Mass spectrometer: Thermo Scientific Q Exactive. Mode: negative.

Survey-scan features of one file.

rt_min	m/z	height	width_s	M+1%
14.92	157.011	2.4e5	14	-
14.92	554.489	2.2e5	14	-
14.92	664.983	1.5e5	13	-
14.92	140.979	7.7e4	19	-
14.94	635.991	3.4e5	19	-
14.94	803.961	2.8e5	18	-
14.94	919.998	2.6e5	8	-
14.94	874.484	2.5e5	22	63
14.94	292.003	2.1e5	12	-
14.94	140.988	1.7e5	18	-
14.94	344.812	1.6e5	25	-
14.94	586.998	9.4e4	6	-
14.94	262.876	8.5e4	16	-
14.97	945.008	3.8e5	7	-
14.97	646.018	3.6e5	11	-
14.97	751.481	3.0e5	11	-
14.97	662.009	2.9e5	7	-
14.97	904.984	2.8e5	12	-
14.97	740.978	2.8e5	6	-
14.97	837.996	2.6e5	9	-
14.97	224.999	2.1e5	14	-
14.97	203.032	1.9e5	14	-
14.97	456.016	1.0e5	11	-
14.97	740.502	9.4e4	8	-
14.97	80.925	5.6e4	9	-
14.99	673.027	2.7e5	18	-
14.99	82.003	2.4e5	6	-
14.99	710.980	1.7e5	7	-
14.99	97.026	1.0e5	8	-
14.99	580.995	9.0e4	8	-
14.99	669.001	7.4e4	5	-
15.01	955.985	4.1e5	8	-
15.01	833.484	4.0e5	6	-
15.01	985.507	3.9e5	10	-
15.01	669.477	3.7e5	13	-
15.01	362.981	3.1e5	8	-
15.01	121.014	2.2e5	7	-
15.01	255.233	2.2e5	9	-
15.01	769.523	2.2e5	13	-
15.01	691.185	2.0e5	25	-
